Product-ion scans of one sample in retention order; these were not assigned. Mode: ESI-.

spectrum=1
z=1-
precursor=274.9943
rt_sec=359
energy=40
M/Z|Abundance
68.9945|13
92.9946|24
120.9897|9
128.9948|9
140.9948|22
142.9915|17
161.0966|21
166.9942|10
170.9891|8
178.9921|24
190.9950|11
194.9893|11
204.9921|8
206.9897|31
214.9955|42
215.0141|9
216.0802|14
226.9926|26
234.9833|11
235.0033|30
254.9905|100
255.0191|17

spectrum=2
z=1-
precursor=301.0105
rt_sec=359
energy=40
M/Z|Abundance
116.9945|24
128.9952|14
132.9896|13
164.9956|15
166.9920|26
170.9885|14
176.9967|15
194.9872|22
197.0029|30
204.9914|27
212.9990|16
214.7592|27
214.9927|15
216.9912|20
221.0038|14
232.9828|61
233.0052|14
240.9890|100
252.9888|38
261.0015|57
280.9878|58
281.0104|39

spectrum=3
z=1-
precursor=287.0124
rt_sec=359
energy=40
M/Z|Abundance
116.9945|14
140.9948|14
152.9951|6
154.9918|19
169.1225|10
170.9885|9
178.9923|26
182.9886|10
190.9919|13
192.9890|6
199.0013|11
202.9934|9
206.9893|25
207.0081|7
216.9890|40
218.9866|23
226.9926|38
227.0141|7
238.9919|13
242.9892|7
247.0015|39
266.9905|100

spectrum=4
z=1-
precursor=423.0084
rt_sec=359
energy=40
M/Z|Abundance
190.9939|13
202.9942|14
218.9880|14
223.0013|10
228.9906|10
230.9873|11
231.0093|14
248.9987|12
266.9898|13
274.9957|10
278.9859|70
298.9921|47
314.9896|11
318.9985|27
339.0073|10
342.9871|10
362.9955|20
376.2843|16
377.2949|21
383.0014|19
403.0048|21
423.0082|100

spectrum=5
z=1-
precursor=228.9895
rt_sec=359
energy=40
M/Z|Abundance
68.9945|3
92.9947|25
108.9895|4
116.9948|4
118.9919|4
123.0054|1
132.9910|2
140.9948|14
142.9917|16
152.9968|2
159.0074|2
161.0012|18
168.9915|6
178.9921|12
180.9912|11
181.0097|9
188.9966|28
200.9987|2
208.9855|20
209.0051|29
216.8472|3
228.9917|100

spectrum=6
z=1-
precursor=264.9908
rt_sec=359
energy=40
M/Z|Abundance
68.9945|8
96.9590|7
112.9846|10
116.9948|6
128.9948|11
154.9916|4
156.9915|5
161.0029|4
166.9919|5
176.9960|13
178.9920|36
184.9874|4
185.0040|4
194.9879|7
197.0027|11
204.9931|12
205.0107|6
214.9923|4
216.9890|71
224.9964|17
244.9822|60
264.9939|100

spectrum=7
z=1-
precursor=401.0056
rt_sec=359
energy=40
M/Z|Abundance
176.9974|19
178.9945|18
190.9950|36
197.0018|27
217.0088|34
226.9965|17
228.9889|78
237.0169|28
248.9999|30
256.9884|100
257.0241|24
264.9934|21
276.9949|82
277.0310|18
296.9975|72
301.0018|25
317.0049|33
337.0145|17
340.9946|20
361.0020|31
380.9952|38
401.0060|87

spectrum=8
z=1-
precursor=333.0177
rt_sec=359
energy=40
M/Z|Abundance
92.9948|31
140.9949|48
161.0016|44
170.9872|32
178.9944|65
181.0073|44
188.9967|66
206.9873|43
209.0026|95
216.9890|60
224.9969|44
228.9907|33
229.0128|90
244.9878|56
249.0213|33
252.9938|76
264.9938|56
266.9908|39
273.0033|73
292.9900|100
293.0196|31
313.0000|92

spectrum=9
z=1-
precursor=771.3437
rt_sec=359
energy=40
M/Z|Abundance
179.1040|30
225.2837|29
300.9939|100
369.3048|31
439.9041|33

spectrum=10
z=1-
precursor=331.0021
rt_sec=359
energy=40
M/Z|Abundance
140.9966|14
166.9948|13
178.9922|38
194.9896|14
199.0013|14
202.9922|27
206.9897|15
214.9932|17
216.9894|19
223.0007|16
226.9920|24
230.9904|20
240.9883|16
242.9911|22
244.9876|16
246.9995|24
250.9944|32
262.9982|19
271.0027|30
290.9930|73
310.9978|41
331.0027|100

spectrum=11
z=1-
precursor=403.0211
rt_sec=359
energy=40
M/Z|Abundance
92.9956|47
128.9972|54
136.9915|35
140.9971|43
152.9978|43
188.9987|33
190.9928|99
202.9954|33
210.9987|70
218.9869|68
228.9923|44
231.0087|55
238.9924|100
258.9994|77
266.9916|43
274.9977|44
278.9889|39
301.0101|36
314.9927|47
342.9912|61
362.9958|65
382.9997|84

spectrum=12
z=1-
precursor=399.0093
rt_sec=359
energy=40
M/Z|Abundance
116.9960|19
128.9969|24
140.9967|19
178.9927|30
206.9896|26
211.0000|31
214.1757|58
214.2021|30
214.9931|33
226.9934|32
228.9915|26
231.0084|24
235.0011|30
247.0027|23
255.0121|29
290.9933|30
300.9913|27
318.9885|29
338.9952|42
358.9898|34
379.0067|51
399.0086|100

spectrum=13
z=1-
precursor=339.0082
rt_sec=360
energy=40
M/Z|Abundance
92.9945|19
94.9938|17
102.9990|19
116.9948|20
164.9955|19
166.9920|22
185.0025|15
186.9986|18
194.9873|21
202.9927|24
204.9912|16
214.9957|22
230.9865|21
232.9827|18
234.9995|19
248.9960|16
250.9934|29
278.9919|71
290.9856|29
298.9933|55
319.0020|40
339.0104|100

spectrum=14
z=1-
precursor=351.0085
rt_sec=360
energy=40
M/Z|Abundance
116.9951|16
140.9948|22
170.9869|27
178.9921|70
187.0166|16
197.0025|16
198.9983|48
206.9873|56
214.9954|21
216.9043|30
216.9891|37
226.9933|84
242.9908|21
244.9829|22
246.9998|100
262.9975|17
267.0101|38
287.0156|19
290.9924|58
302.9923|16
310.9941|43
331.0028|46

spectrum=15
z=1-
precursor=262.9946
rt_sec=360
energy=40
M/Z|Abundance
92.9947|6
116.9947|11
128.9948|24
132.9895|8
154.9942|6
156.9900|19
166.9942|26
173.0022|12
176.9962|9
178.9926|14
194.9873|54
195.0073|10
198.9990|7
202.9924|70
214.9927|31
219.1750|18
222.9830|23
223.0022|82
235.0011|6
242.9905|100
243.0113|44
262.9973|72

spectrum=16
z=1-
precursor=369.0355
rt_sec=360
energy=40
M/Z|Abundance
128.9969|17
178.9920|57
185.0019|36
194.9900|17
205.0109|55
214.9959|18
216.9892|95
225.0156|36
240.9932|24
244.9840|100
245.0231|26
252.9931|22
264.9908|97
265.0295|17
280.9887|19
284.9966|41
288.9948|20
300.9965|27
301.2034|22
305.0043|19
328.9929|32
348.9993|42

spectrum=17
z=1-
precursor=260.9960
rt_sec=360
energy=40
M/Z|Abundance
92.9945|10
116.9946|9
130.9916|10
144.9898|7
152.9954|9
154.9917|30
164.9959|6
166.9916|9
173.0037|14
180.9924|8
190.9946|9
192.9920|15
194.9868|10
200.9966|22
204.9890|8
212.9995|11
215.0449|10
220.9864|24
221.0060|28
232.9828|11
240.9930|100
260.9961|88

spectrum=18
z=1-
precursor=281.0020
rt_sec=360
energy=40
M/Z|Abundance
116.9946|13
128.9949|7
151.1121|13
164.9974|6
166.9921|14
173.0036|6
176.9967|7
194.9873|14
197.0028|6
200.9966|10
204.9889|14
212.9963|10
213.1120|7
214.7956|10
216.9915|10
219.1749|21
221.0042|13
232.9824|21
233.0103|6
240.9888|100
260.9998|46
263.1654|16

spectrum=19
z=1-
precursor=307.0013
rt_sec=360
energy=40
M/Z|Abundance
92.9946|9
102.9558|16
116.9948|10
132.9895|15
152.9957|22
154.9916|13
173.0023|31
182.9889|8
190.9922|22
202.9930|14
216.0152|13
216.9891|48
218.9866|23
222.9999|8
226.9925|19
238.9928|16
240.9885|13
243.0091|8
247.0044|19
266.9909|100
286.9989|41
307.0059|52

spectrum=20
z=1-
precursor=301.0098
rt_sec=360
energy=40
M/Z|Abundance
116.9947|24
132.9895|15
164.9955|13
166.9921|23
176.9961|14
185.0012|12
194.9869|24
197.0027|23
204.9889|19
212.9971|17
214.9928|12
216.9896|23
221.0032|13
232.9824|52
233.0045|12
240.9889|100
252.9886|37
260.9768|15
261.0009|51
272.9973|13
280.9855|73
281.0061|31

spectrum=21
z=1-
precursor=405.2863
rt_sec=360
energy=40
M/Z|Abundance
173.0030|7
190.9938|9
192.9912|6
216.9915|6
228.9914|7
229.0128|6
231.0085|6
233.0063|9
240.9890|100
254.9895|8
260.9955|70
276.9933|9
281.0025|60
301.0099|32
304.9907|10
316.9863|6
321.0182|9
324.9895|18
344.9919|14
359.2840|8
364.9997|12
385.0050|22

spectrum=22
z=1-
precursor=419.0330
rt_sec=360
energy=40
M/Z|Abundance
116.9961|23
178.9945|33
199.0006|19
214.9922|86
216.9894|40
226.9956|24
228.9892|52
234.9994|94
244.9874|21
255.0061|100
266.9906|62
275.0136|91
294.9854|67
295.0216|49
298.9985|18
301.0052|21
314.9865|48
315.0287|30
319.0067|27
335.0011|29
373.2679|32
399.0050|33

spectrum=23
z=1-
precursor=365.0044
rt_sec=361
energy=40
M/Z|Abundance
173.0007|14
190.9945|12
200.9962|24
216.8910|12
216.9177|10
218.9899|10
221.0028|41
228.9928|17
240.9916|16
241.0145|20
256.9882|23
261.0196|12
264.9950|17
276.9891|21
278.9915|13
284.9844|17
285.0044|11
297.0019|11
304.9914|25
324.9987|38
345.0001|27
365.0089|100

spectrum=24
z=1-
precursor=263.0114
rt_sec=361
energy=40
M/Z|Abundance
92.9955|4
116.9947|7
128.9949|21
132.9895|6
156.9899|12
166.9919|19
173.0020|7
176.9960|7
178.9942|11
183.0081|5
194.9871|46
195.0065|7
202.9923|54
214.9929|24
215.0134|4
215.1051|13
219.1746|11
222.9827|15
223.0017|69
242.9464|4
242.9900|100
243.0113|30

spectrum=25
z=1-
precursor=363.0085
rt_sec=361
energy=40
M/Z|Abundance
158.9772|23
170.9892|16
175.0393|25
178.9945|15
190.9924|31
210.9998|17
214.9952|13
218.9873|23
226.9956|15
228.9890|16
238.9921|29
254.9919|17
256.9829|21
258.9993|26
262.9976|13
266.9855|16
274.9988|21
302.9936|38
314.9940|14
322.9971|37
342.9922|41
363.0074|100

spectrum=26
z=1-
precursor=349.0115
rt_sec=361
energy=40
M/Z|Abundance
128.9961|26
176.9966|29
178.9918|39
185.0014|34
197.0040|25
202.9943|25
204.9921|26
205.0094|36
216.9915|51
219.1752|65
240.9883|100
244.9863|30
252.9882|31
260.9974|29
263.1653|29
264.9936|40
268.9879|78
280.9887|27
281.1750|44
288.9947|82
308.9987|66
328.9995|72

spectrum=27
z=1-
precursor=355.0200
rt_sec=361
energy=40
M/Z|Abundance
140.9964|14
154.9939|17
178.9947|14
190.9920|70
204.9887|34
210.9983|100
218.9865|19
226.9955|18
228.9878|26
231.0052|99
240.9884|15
247.0013|21
251.0128|64
254.9914|15
266.9912|30
270.9806|18
271.0190|22
274.9933|34
294.9885|18
295.0103|20
314.9968|34
335.0013|28

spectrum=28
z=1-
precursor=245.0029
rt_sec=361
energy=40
M/Z|Abundance
116.9950|5
128.9949|20
140.9947|5
149.0026|4
154.9917|10
156.9901|14
164.9969|6
174.9990|4
176.9961|25
178.9920|47
180.9911|5
184.9864|9
185.0038|16
194.9873|10
197.0029|13
204.9687|4
204.9920|100
205.0098|24
216.9890|45
224.9954|69
225.0156|15
230.0585|5

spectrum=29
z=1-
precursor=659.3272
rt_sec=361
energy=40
M/Z|Abundance
59.0129|79
125.8674|39
127.0013|81
300.9953|100
360.7163|36
384.8220|38
418.6655|38
487.3343|75

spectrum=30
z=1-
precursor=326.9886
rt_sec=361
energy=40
M/Z|Abundance
92.9947|14
102.9476|25
146.9376|37
171.1046|10
175.0006|15
178.9954|9
190.9281|23
190.9923|30
216.9888|21
218.9867|33
226.9964|17
238.9968|25
240.9887|31
242.9855|100
247.0042|24
259.0012|19
266.9919|60
278.9913|26
286.9997|35
300.9908|17
306.9884|42
307.0150|20

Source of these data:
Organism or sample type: Triticum aestivum
Acquired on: Thermo Q Exactive HF-X Orbitrap
Study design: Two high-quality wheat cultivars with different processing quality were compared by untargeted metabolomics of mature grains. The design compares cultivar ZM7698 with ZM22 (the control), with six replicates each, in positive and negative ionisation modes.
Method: negative polarity, C18
Extract: 80% methanol
Material: grain
Strain: Zhoumai 22
Sample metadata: sample source: wheat grains
Study: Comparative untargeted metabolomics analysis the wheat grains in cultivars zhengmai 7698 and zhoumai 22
